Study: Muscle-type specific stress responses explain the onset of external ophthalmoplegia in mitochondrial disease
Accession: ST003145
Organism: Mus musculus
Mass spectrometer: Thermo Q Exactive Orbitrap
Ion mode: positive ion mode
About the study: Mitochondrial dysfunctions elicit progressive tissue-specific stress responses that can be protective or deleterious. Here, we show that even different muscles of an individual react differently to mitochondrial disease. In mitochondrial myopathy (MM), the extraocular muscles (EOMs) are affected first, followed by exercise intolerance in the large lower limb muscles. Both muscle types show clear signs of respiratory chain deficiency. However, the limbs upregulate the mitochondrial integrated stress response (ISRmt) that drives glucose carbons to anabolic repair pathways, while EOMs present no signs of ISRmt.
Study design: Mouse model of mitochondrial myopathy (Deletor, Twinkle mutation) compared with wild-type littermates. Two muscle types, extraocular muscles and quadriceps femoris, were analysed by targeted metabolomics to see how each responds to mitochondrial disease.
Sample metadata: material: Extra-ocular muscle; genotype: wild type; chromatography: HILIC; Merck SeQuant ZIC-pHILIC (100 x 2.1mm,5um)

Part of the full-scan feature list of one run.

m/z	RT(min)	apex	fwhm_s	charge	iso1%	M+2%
239.149	13.36	1.9e5	5	-	-	-
268.104	13.36	1.9e5	7	-	-	-
502.036	13.36	1.9e5	5	-	-	-
274.826	13.36	1.8e5	21	-	-	-
252.972	13.36	1.7e5	13	-	-	-
218.211	13.36	1.7e5	5	-	-	-
202.918	13.36	1.6e5	5	-	-	-
234.870	13.36	1.6e5	13	-	-	-
350.848	13.36	1.5e5	23	-	-	-
87.044	13.36	1.5e5	6	-	-	-
486.063	13.36	1.5e5	7	-	-	-
332.185	13.36	1.4e5	5	-	-	-
404.777	13.36	1.4e5	6	-	-	-
290.910	13.36	1.4e5	5	-	-	-
178.903	13.36	1.3e5	22	-	-	-
324.830	13.36	1.3e5	13	-	-	-
212.149	13.36	1.2e5	8	-	-	-
102.055	13.36	1.2e5	6	-	-	-
306.884	13.36	1.2e5	19	-	-	-
276.824	13.36	1.2e5	6	-	-	-
428.822	13.36	1.2e5	8	-	-	-
274.954	13.36	1.1e5	11	-	-	-
102.066	13.36	1.1e5	9	-	-	-
252.049	13.36	1.0e5	14	-	-	-
274.273	13.36	1.0e5	8	-	-	-
388.341	13.36	1.0e5	7	-	-	-
214.180	13.36	9.4e4	41	-	-	-
544.752	13.36	9.0e4	31	-	-	-
160.895	13.40	1.6e5	15	-	-	-
198.876	13.40	1.2e5	31	-	-	-
160.908	13.40	1.1e5	12	-	-	-
434.140	13.40	9.3e4	12	-	-	-
234.834	13.48	3.4e5	40	-	-	-
344.840	13.48	2.6e5	34	-	-	-
176.866	13.48	2.1e5	15	-	-	-
118.082	13.48	1.4e5	27	-	-	-
162.905	13.48	1.2e5	40	-	-	-
218.892	13.48	8.8e4	19	-	-	-
338.806	13.50	3.8e5	38	-	-	-
252.844	13.50	1.3e5	29	-	-	-
268.946	13.50	1.3e5	35	-	-	-
606.753	13.50	1.2e5	34	-	-	-
81.988	13.50	1.1e5	59	-	-	-
284.838	13.52	3.1e5	33	-	-	-
444.796	13.52	1.8e5	33	-	-	-
382.796	13.52	1.8e5	35	-	-	-
506.796	13.56	9.1e4	26	-	-	-
138.919	13.57	7.3e5	15	-	-	-
58.065	13.57	2.0e5	7	-	-	-
290.800	13.57	1.8e5	41	-	-	-
218.866	13.59	5.3e5	39	-	-	-
160.907	13.59	1.6e5	12	-	-	-
118.091	13.59	1.5e5	84	-	-	-
420.751	13.59	1.0e5	19	-	-	-
462.768	13.61	1.4e5	32	-	-	-
94.926	13.61	1.2e5	22	-	-	-
138.919	13.65	1.1e6	15	-	-	-
104.071	13.65	1.1e6	14	-	-	-
79.990	13.65	1.0e6	51	-	-	-
260.858	13.65	8.2e5	39	-	-	-
398.770	13.65	3.2e5	31	-	-	-
422.814	13.65	1.6e5	32	-	-	-
340.804	13.65	1.2e5	34	-	-	-
160.908	13.65	1.1e5	31	-	-	-
76.076	13.65	1.1e5	24	-	-	-
98.926	13.65	1.1e5	29	-	-	-
180.872	13.67	8.0e5	33	-	-	-
460.770	13.67	3.7e5	29	-	-	-
262.856	13.67	2.4e5	35	-	-	-
340.830	13.67	2.3e5	31	-	-	-
356.778	13.67	1.9e5	32	-	-	-
372.753	13.67	1.6e5	25	-	-	-
522.771	13.67	1.6e5	37	-	-	-
152.920	13.67	9.4e4	50	-	-	-
376.788	13.69	8.5e5	28	1	5	39
360.814	13.69	6.1e5	32	1	6	34
250.808	13.69	5.5e5	34	-	-	-
354.780	13.69	5.4e5	31	-	-	-
476.744	13.69	4.2e5	25	-	-	-
322.858	13.69	2.9e5	38	-	-	-
538.745	13.69	2.0e5	27	-	-	-
622.727	13.69	1.7e5	32	-	-	-
160.894	13.69	1.3e5	15	-	-	-
624.725	13.69	1.1e5	27	-	-	-
436.725	13.69	9.8e4	24	-	-	-
660.681	13.69	9.4e4	26	-	-	-
350.764	13.69	8.5e4	25	-	-	-
370.754	13.71	4.2e5	25	-	-	-
176.867	13.71	3.1e5	20	-	-	-
638.701	13.71	1.7e5	27	-	-	-
306.774	13.71	1.6e5	33	-	-	-
252.806	13.71	1.5e5	31	-	-	-
400.768	13.71	1.3e5	25	-	-	-
440.786	13.71	1.2e5	24	-	-	-
560.726	13.71	1.1e5	29	-	-	-
312.808	13.71	1.1e5	33	-	-	-
540.742	13.71	9.6e4	24	-	-	-
302.810	13.71	9.2e4	19	-	-	-
576.700	13.71	8.9e4	26	-	-	-
176.883	13.75	3.2e5	19	-	-	-
140.918	13.75	1.4e5	40	-	-	-
332.789	13.75	9.1e4	29	-	-	-
414.744	13.77	2.4e5	25	-	-	-
318.783	13.77	1.3e5	26	-	-	-
416.741	13.77	9.7e4	25	-	-	-
232.842	13.79	2.0e6	29	-	-	-
338.832	13.79	6.2e5	32	-	-	-
250.843	13.79	2.5e5	41	-	-	-
277.095	13.79	2.1e5	59	-	-	-
478.742	13.79	1.8e5	22	-	-	-
164.898	13.79	1.2e5	39	-	-	-
640.699	13.79	8.8e4	21	-	-	-
276.832	13.81	1.9e6	32	-	-	-
174.896	13.81	1.2e6	50	-	-	-
250.051	13.81	9.5e5	64	1	8	-
234.840	13.81	5.9e5	32	-	-	-
176.165	13.81	5.3e5	19	1	15	-
175.144	13.81	3.8e5	13	1	8	-
106.086	13.81	3.2e5	26	-	-	-
438.788	13.81	3.0e5	27	-	-	-
194.877	13.81	2.7e5	47	-	-	-
238.876	13.81	2.2e5	34	-	-	-
234.865	13.81	1.6e5	34	-	-	-
243.981	13.81	9.6e4	41	-	-	-
212.852	13.83	1.3e6	42	-	-	-
278.830	13.83	5.2e5	32	-	-	-
214.850	13.83	3.0e5	42	-	-	-
59.061	13.85	1.9e6	11	-	-	-
104.071	13.85	9.4e5	6	-	-	-
176.886	13.87	1.2e5	12	-	-	-
137.980	13.89	1.3e5	73	-	-	-
301.152	13.91	1.6e5	12	-	-	-
153.958	13.91	1.2e5	67	-	-	-
94.933	13.93	1.1e5	21	-	-	-
157.134	13.93	8.9e4	39	-	-	-
64.016	13.95	7.3e5	6	-	-	-
104.071	13.97	1.2e6	12	-	-	-
106.086	13.97	3.1e5	38	-	-	-
58.065	13.97	1.9e5	5	-	-	-
160.897	13.99	1.5e5	8	-	-	-
59.061	14.01	1.7e6	49	-	-	-
118.082	14.01	1.3e5	7	-	-	-
64.016	14.05	5.9e5	33	-	-	-
58.065	14.11	1.9e5	9	-	-	-
127.106	14.18	1.0e5	24	-	-	-
58.065	14.22	1.8e5	10	-	-	-
126.103	14.24	1.1e6	29	-	-	-
104.071	14.28	1.1e6	18	-	-	-
118.091	14.28	1.2e5	79	-	-	-
58.065	14.42	2.0e5	7	-	-	-
90.091	14.48	3.3e5	41	-	-	-
322.077	14.48	1.2e5	10	-	-	-
118.082	14.54	1.2e5	27	-	-	-
58.065	14.62	2.0e5	20	-	-	-
347.229	14.64	1.7e5	19	1	20	-
298.187	14.70	1.3e5	21	-	-	-
189.160	14.78	1.7e6	17	1	10	-
83.060	14.78	1.2e6	10	-	-	-
191.139	14.82	3.1e5	17	1	11	-
171.053	14.90	1.0e5	21	-	-	-
115.087	14.94	1.5e5	21	-	-	-
177.087	14.94	1.3e5	18	-	-	-
133.097	14.96	1.2e6	20	1	6	-
116.071	14.96	5.1e5	24	1	6	-
218.150	14.96	3.0e5	17	-	-	-
59.061	14.98	1.5e6	24	-	-	-
87.092	14.98	9.8e4	50	-	-	-
357.250	15.04	6.4e5	20	-	-	-
58.065	15.04	2.8e5	17	-	-	-
179.128	15.10	3.7e5	5	2	17	-
358.253	15.12	1.1e5	21	-	-	-
60.081	15.14	4.0e5	7	-	-	-
59.061	15.22	1.6e6	12	-	-	-
58.065	15.22	7.7e5	7	-	-	-
118.090	15.22	1.5e5	22	-	-	-
132.077	15.24	6.7e5	5	-	-	-
83.060	15.28	1.8e6	32	-	-	-
88.076	15.28	8.3e5	149	-	-	-
82.053	15.28	4.2e5	94	-	-	-
325.160	15.28	1.0e5	17	-	-	-
230.853	15.28	8.8e4	12	-	-	-
157.097	15.30	4.0e5	22	-	-	-
104.117	15.30	1.1e5	7	-	-	-
310.829	15.30	8.5e4	68	-	-	-
58.065	15.32	1.0e6	21	1	5	-
60.081	15.32	1.0e6	11	-	-	-
118.082	15.32	1.5e5	25	-	-	-
508.003	15.32	1.3e5	243	-	-	-
104.071	15.34	1.4e6	17	-	-	-
59.073	15.34	2.9e5	21	-	-	-
104.134	15.34	2.1e5	5	-	-	-
105.104	15.36	4.5e5	21	-	-	-
106.086	15.36	3.4e5	247	-	-	-
83.060	15.37	1.9e6	32	-	-	-
60.081	15.37	9.8e5	14	1	4	-
161.128	15.39	1.2e6	21	1	9	-
144.102	15.39	2.1e5	20	-	-	-
228.819	15.39	1.1e5	12	-	-	-
190.864	15.41	8.9e4	11	-	-	-
104.098	15.43	1.9e5	7	-	-	-
